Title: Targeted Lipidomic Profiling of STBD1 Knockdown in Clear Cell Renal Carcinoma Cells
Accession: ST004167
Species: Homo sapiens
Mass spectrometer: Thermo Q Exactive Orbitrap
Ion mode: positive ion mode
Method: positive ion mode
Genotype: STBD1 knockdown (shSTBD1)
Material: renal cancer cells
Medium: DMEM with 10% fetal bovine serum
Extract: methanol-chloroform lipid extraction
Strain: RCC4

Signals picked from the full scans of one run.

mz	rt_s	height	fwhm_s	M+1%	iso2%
840.586	539	1.1e5	14	-	-
255.195	539	6.9e4	27	-	-
738.540	540	2.5e5	23	-	-
889.578	540	2.0e5	6	-	-
906.606	540	2.0e5	6	-	-
911.565	540	1.8e5	8	-	-
860.573	540	1.6e5	15	-	-
836.541	540	1.5e5	12	-	-
848.556	540	1.3e5	14	38	-
874.556	540	1.2e5	13	-	-
735.333	540	9.8e4	6	-	-
256.263	540	8.9e4	10	-	-
1548.179	540	8.9e4	6	-	-
355.284	540	7.4e4	6	-	-
804.553	540	6.4e4	17	-	-
241.179	540	6.3e4	24	-	-
395.907	540	5.1e4	21	-	-
822.600	542	5.0e5	11	56	-
736.527	542	3.1e5	18	54	-
810.540	542	1.9e5	10	50	-
781.645	542	1.1e5	6	-	-
852.526	542	9.4e4	8	71	-
391.284	542	8.9e4	22	-	-
901.573	542	8.8e4	11	-	-
728.520	542	8.6e4	10	-	-
239.149	542	5.6e4	22	-	-
437.194	542	5.6e4	22	-	-
708.544	542	5.0e4	19	-	-
788.520	544	6.3e5	8	42	-
862.553	544	2.7e5	11	43	-
810.501	544	1.9e5	8	-	-
785.082	544	1.4e5	8	-	-
625.520	544	1.3e5	6	-	-
482.405	544	9.6e4	27	-	-
1542.132	544	8.1e4	8	-	-
1565.117	544	7.1e4	8	-	-
839.565	544	5.9e4	6	-	-
537.524	544	5.3e4	6	-	-
579.535	545	3.1e5	6	38	-
703.575	545	1.9e5	28	29	-
648.496	545	1.2e5	8	-	-
790.806	545	8.9e4	24	-	-
617.551	545	8.8e4	6	-	-
538.521	545	5.7e4	8	-	-
474.285	545	4.3e4	19	-	-
714.587	547	2.8e5	6	37	-
453.229	547	2.1e5	25	21	-
696.577	547	1.4e5	6	-	-
339.345	547	9.1e4	24	-	-
858.560	547	7.0e4	6	69	-
808.544	547	6.9e4	11	-	-
819.573	547	5.0e4	13	-	-
791.278	547	5.0e4	10	-	-
570.547	548	2.1e5	8	36	-
756.530	548	1.4e5	8	-	-
288.922	548	4.7e4	20	-	-
805.591	548	4.3e4	6	-	-
233.189	548	2.8e4	17	-	-
764.557	550	2.7e5	14	38	-
909.544	550	2.2e5	8	44	-
710.560	550	1.9e5	8	-	-
406.329	550	1.4e5	24	35	-
741.589	550	1.3e5	9	-	-
385.349	550	4.5e4	13	-	-
226.180	550	3.6e4	19	-	-
265.179	550	3.5e4	13	-	-
428.385	550	3.4e4	13	-	-
270.243	550	2.9e4	11	-	-
281.211	550	2.5e4	13	-	-
882.605	551	6.0e5	11	45	-
887.563	551	5.4e5	9	49	-
704.523	551	3.5e5	9	44	-
719.606	551	2.9e5	9	39	-
1499.116	551	9.7e4	6	-	-
1477.138	551	9.7e4	6	-	-
1521.096	551	9.0e4	6	-	-
241.216	551	4.4e4	14	-	-
835.562	551	4.3e4	11	-	-
217.195	551	2.4e4	13	-	-
674.512	553	6.8e5	11	54	-
768.495	553	4.0e5	9	62	-
583.509	553	2.6e5	8	47	-
1448.047	553	2.4e5	8	85	-
361.273	553	1.5e5	9	-	-
484.282	553	1.4e5	9	47	-
825.648	553	1.4e5	8	41	-
364.261	553	1.2e5	8	-	-
767.629	553	1.2e5	13	-	-
762.479	553	1.1e5	6	-	-
836.479	553	1.1e5	9	-	-
696.494	553	1.0e5	9	-	-
1589.100	553	7.2e4	8	-	-
424.363	553	5.5e4	19	-	-
394.352	553	5.4e4	16	-	-
228.232	553	2.5e4	11	-	-
820.583	555	3.5e5	16	-	-
459.302	555	2.2e5	6	-	-
538.592	555	1.9e5	8	-	-
1475.066	555	1.7e5	6	-	-
502.293	555	1.5e5	9	-	-
872.557	555	8.7e4	8	53	-
614.484	555	5.5e4	24	-	-
311.258	555	4.0e4	13	-	-
502.316	555	3.8e4	14	-	-
488.300	555	2.9e4	9	-	-
912.639	556	6.6e5	6	59	-
890.657	556	2.9e5	8	54	-
842.604	556	2.0e5	11	40	-
609.524	556	1.6e5	9	43	-
439.213	556	1.2e5	24	-	-
643.567	556	9.6e4	8	-	-
790.536	556	9.5e4	9	-	-
352.108	556	8.9e4	22	-	-
510.298	556	8.3e4	6	-	-
1525.130	556	6.7e4	9	-	-
460.270	556	5.3e4	21	-	-
540.448	556	4.4e4	24	-	-
771.566	556	4.4e4	9	-	-
555.591	556	3.7e4	16	-	-
285.242	556	3.6e4	16	-	-
794.509	558	3.2e5	8	58	-
522.597	558	2.0e5	11	-	-
789.803	558	1.1e5	24	-	-
851.664	558	1.1e5	8	60	-
570.458	558	9.4e4	25	-	-
452.394	558	6.5e4	22	-	-
1480.068	558	4.9e4	12	118	-
302.305	558	3.8e4	16	-	-
377.326	558	3.3e4	17	-	-
767.576	559	6.0e5	9	-	-
554.552	559	1.1e5	6	-	-
752.520	559	1.0e5	6	-	-
1530.079	559	5.7e4	8	-	-
283.175	559	5.2e4	17	-	-
806.606	561	2.4e5	8	-	-
821.585	561	1.9e5	14	-	-
814.509	561	1.8e5	6	-	-
908.623	561	1.4e5	9	-	-
592.567	561	1.3e5	6	-	-
554.587	561	1.0e5	19	-	-
926.584	561	9.1e4	6	-	-
1532.098	561	8.6e4	8	-	-
631.567	562	6.2e5	9	46	-
1468.129	562	4.4e5	6	79	-
734.501	562	3.8e5	6	-	-
1490.112	562	3.6e5	5	-	-
841.528	562	2.5e5	9	-	-
891.598	562	1.8e5	8	-	-
704.558	564	6.0e5	11	34	-
770.060	564	4.8e5	5	-	-
1149.851	564	4.6e5	6	-	-
884.615	564	4.0e5	11	49	-
1486.119	566	3.2e5	8	136	-
1508.097	566	2.1e5	6	-	-
1511.125	566	2.0e5	6	-	-
1000.563	566	1.8e5	6	-	-
818.639	566	1.6e5	5	-	-
730.574	567	5.9e5	9	54	-
1531.649	567	4.0e5	6	107	-
760.698	567	3.7e5	12	-	-
1534.114	567	1.8e5	9	-	-
1542.647	569	6.1e5	6	77	-
1512.137	569	4.8e5	9	-	-
1545.155	569	4.4e5	11	-	-
1623.216	569	3.2e5	14	-	-
1551.140	569	2.8e5	6	-	-
759.907	569	2.2e5	9	-	-
778.572	570	6.0e5	8	-	-
1555.651	570	4.5e5	8	117	-
825.618	570	3.0e5	14	-	-
1175.365	572	5.8e5	12	165	-
735.839	572	3.2e5	6	-	-
1579.148	572	2.9e5	6	-	-
812.543	572	2.2e5	18	-	-
1320.082	573	5.8e5	6	-	-
832.585	573	5.7e5	15	69	-
1201.378	573	4.1e5	9	85	-
1346.096	573	3.3e5	6	-	-
824.617	573	3.2e5	17	-	-
1571.674	573	1.9e5	6	-	-
1188.372	575	5.5e5	12	139	-
1510.123	575	3.3e5	6	121	-
859.600	575	2.1e5	11	-	-
1536.136	576	5.6e5	9	98	50
816.609	576	3.9e5	11	-	-
1558.118	576	3.5e5	6	93	73
551.587	576	3.3e5	6	-	-
813.973	576	2.8e5	6	-	-
839.627	576	2.4e5	8	-	-
1581.668	576	1.8e5	6	-	-
200.155	576	1.3e5	6	-	-
796.078	578	5.0e5	14	-	-
772.524	578	4.8e5	8	36	-
738.542	578	4.4e5	8	51	-
809.084	578	4.0e5	11	-	-
866.542	578	2.7e5	11	-	-
702.539	578	2.7e5	20	-	-
692.523	579	6.8e5	8	-	-
555.581	579	3.0e5	5	-	-
551.503	579	1.1e5	5	-	-
944.557	579	9.1e4	6	-	-
798.629	581	1.5e5	18	-	-
893.558	581	1.5e5	8	-	-
918.541	581	1.2e5	6	-	-
884.615	581	1.1e5	9	-	-
235.205	581	7.8e4	19	-	-
619.566	581	7.7e4	8	-	-
341.232	581	7.0e4	11	-	-
271.226	581	6.4e4	10	-	-
710.593	582	6.2e5	6	53	-
820.583	582	4.2e5	10	58	-
564.535	582	2.7e5	6	-	-
782.603	582	2.6e5	20	55	-
548.540	582	2.2e5	6	-	-
520.582	582	1.8e5	6	-	-
867.544	582	1.7e5	9	83	-
566.551	582	1.0e5	6	-	-
352.108	582	8.0e4	6	-	-
707.544	582	7.0e4	8	-	-
820.646	584	5.3e5	11	45	-
546.525	584	3.5e5	6	-	-
842.626	584	2.5e5	8	-	-
748.527	584	2.0e5	15	-	-
1534.113	584	1.1e5	8	-	-
844.656	584	9.1e4	18	-	-
758.606	586	5.7e5	20	45	-
1526.117	586	4.6e5	11	89	53
755.606	586	3.1e5	8	-	-
762.502	586	3.1e5	8	42	-
1548.096	586	2.7e5	8	84	55
888.650	586	2.6e5	23	58	-
1500.098	586	2.3e5	5	80	48
1478.117	586	2.0e5	6	64	-
790.804	586	7.8e4	9	-	-
424.363	586	6.3e4	8	-	-
688.528	587	3.7e5	8	63	-
706.539	587	2.3e5	32	-	-
1575.116	587	1.3e5	15	-	-
1509.078	587	1.1e5	9	-	-
840.588	587	1.0e5	12	-	-
817.798	587	8.0e4	14	-	-
738.648	587	6.6e4	8	-	-
1504.133	589	3.7e5	12	77	49
809.653	589	2.6e5	8	-	-
785.588	589	1.5e5	10	-	-
554.587	589	1.4e5	22	-	-
290.269	589	1.2e5	32	-	-
1484.069	589	1.0e5	11	147	-
706.496	590	6.2e5	7	-	-
778.590	590	5.1e5	6	45	-
1534.081	590	4.6e5	8	83	-
531.499	590	4.4e5	6	41	-
627.536	590	4.3e5	6	-	-
1552.131	590	3.8e5	10	82	89
1530.150	590	3.8e5	10	94	39
1462.087	590	3.8e5	8	80	35
628.538	590	2.9e5	6	-	-
1440.897	590	2.7e5	6	70	-
1462.876	590	2.6e5	6	102	-
774.542	590	2.6e5	10	36	-
1576.128	590	2.4e5	10	82	-
726.462	590	2.2e5	6	-	-
703.576	590	1.2e5	15	-	-
1512.098	592	6.8e5	7	91	32
638.610	592	2.7e5	6	-	-
799.787	592	2.4e5	12	76	-
1557.069	592	1.9e5	8	-	-
782.509	592	1.8e5	8	-	-
1532.066	592	1.6e5	9	138	-
286.237	592	1.1e5	12	-	-
851.637	592	1.0e5	17	-	-
1510.082	593	5.0e5	9	89	-
816.551	593	3.1e5	6	49	-
755.620	593	1.9e5	12	-	-
845.675	593	1.7e5	11	-	-
714.543	593	1.4e5	20	-	-
1123.901	593	1.1e5	6	-	-
496.421	593	7.4e4	56	-	-
279.158	593	6.1e4	11	-	-
377.326	593	4.9e4	18	-	-
302.305	593	4.8e4	53	-	-
788.518	595	5.7e5	11	50	-
1285.814	595	4.8e5	6	80	-
1574.112	595	2.1e5	15	-	-
630.619	595	1.9e5	9	-	-
1555.049	595	1.1e5	9	-	-
1246.825	595	6.6e4	6	-	-
1600.129	595	6.1e4	8	-	-
1237.815	596	2.4e5	8	68	-
856.505	596	1.5e5	17	-	-
884.615	596	1.4e5	6	56	-
850.631	596	1.4e5	25	-	-
520.581	596	9.2e4	9	-	-
796.077	596	8.9e4	9	-	-
707.540	596	7.2e4	9	-	-
772.524	596	4.3e4	11	-	-
842.603	598	6.6e5	9	61	-
1102.045	598	5.2e5	9	-	-
537.536	598	1.5e5	8	-	-
522.525	598	1.4e5	8	-	-
1225.968	598	1.1e5	6	-	-
690.544	598	9.6e4	9	-	-
791.567	598	7.7e4	30	-	-
762.502	598	7.1e4	8	-	-
806.569	598	7.0e4	23	-	-
859.602	598	6.7e4	8	-	-
866.542	598	6.5e4	14	87	-
766.650	598	6.0e4	11	-	-
299.258	598	5.0e4	25	-	-
638.657	598	4.6e4	6	-	-
276.196	598	4.2e4	20	-	-
408.369	598	3.6e4	9	-	-
764.636	599	2.1e5	20	-	-
808.551	599	6.9e4	6	-	-
780.551	599	6.2e4	17	-	-
614.484	599	5.6e4	40	-	-
284.295	599	4.4e4	12	-	-
790.076	599	3.4e4	9	-	-
241.216	601	4.2e4	42	-	-
716.558	601	3.9e4	31	-	-
490.498	602	1.3e5	6	-	-
888.510	602	1.1e5	8	-	-
1520.106	602	1.0e5	9	78	-
802.582	602	7.9e4	12	50	-
635.540	602	7.6e4	8	-	-
526.293	602	5.8e4	8	-	-
502.317	602	5.0e4	39	-	-
892.557	602	4.8e4	8	-	-
776.772	602	4.5e4	8	-	-
536.166	602	4.0e4	9	-	-
815.591	602	3.6e4	9	-	-
385.274	602	3.5e4	8	-	-
820.524	604	3.5e5	9	53	-
754.727	604	7.8e4	12	42	-
283.227	604	6.1e4	43	-	-
1594.112	604	5.8e4	6	-	-
781.645	604	3.7e4	9	-	-
1573.139	604	3.6e4	6	-	-
726.543	606	5.9e5	9	52	-
844.619	606	3.9e5	28	49	30
864.571	606	3.3e5	14	51	15
860.615	606	3.2e5	17	53	-
812.556	606	2.3e5	12	57	17
748.528	606	1.5e5	5	39	-
902.587	606	1.3e5	17	74	-
640.624	606	1.3e5	6	-	-
854.541	606	8.6e4	11	54	44
881.562	606	8.0e4	16	62	-
834.562	606	7.4e4	13	-	-
770.511	606	4.3e4	14	-	-
263.237	606	2.8e4	14	-	-
792.588	607	5.5e5	17	48	-
730.620	607	5.3e5	8	44	-
816.588	607	2.1e5	13	63	-
538.593	607	1.8e5	6	-	-
605.635	607	1.8e5	6	-	-
890.586	607	1.6e5	14	52	-
508.582	607	1.6e5	8	-	-
509.585	607	1.1e5	6	-	-
838.577	607	1.1e5	17	44	-
880.557	607	6.6e4	9	-	-
488.395	607	3.0e4	9	-	-
848.654	609	3.9e5	22	57	11
663.496	609	2.9e5	8	42	-
810.559	609	2.0e5	11	55	-
1468.927	609	1.8e5	8	110	-
658.541	609	1.6e5	8	63	-
679.470	609	6.7e4	6	-	-
907.576	609	4.6e4	6	-	-
283.175	609	4.0e4	24	-	-
574.518	610	6.8e5	8	37	-
534.525	610	4.2e5	6	38	-
552.536	610	3.0e5	8	39	-
828.633	610	1.9e5	6	-	-
758.541	610	1.9e5	11	54	-
715.719	610	1.3e5	8	56	-
1490.906	610	1.3e5	11	-	-
893.611	610	8.0e4	12	-	-
910.638	610	6.4e4	6	-	-
483.409	610	3.5e4	20	-	-
789.088	610	3.3e4	13	-	-
540.535	612	4.8e5	8	36	-
633.582	612	2.8e5	9	43	-
562.518	612	2.2e5	8	-	-
820.585	612	1.7e5	6	-	-
822.540	612	1.6e5	14	62	-
516.515	612	8.3e4	6	-	-
756.082	612	8.3e4	6	-	-
774.056	612	6.9e4	6	-	-
341.232	612	5.4e4	75	-	-
439.382	612	4.6e4	14	-	-
878.547	612	4.0e4	9	-	-
800.561	613	4.9e5	9	48	-
769.090	613	8.0e4	9	-	-
870.635	613	7.8e4	12	73	-
890.527	613	5.9e4	11	-	-
811.670	613	5.4e4	8	-	-
1489.173	613	4.7e4	9	92	-
227.128	613	4.4e4	40	-	-
384.335	613	4.3e4	39	-	-
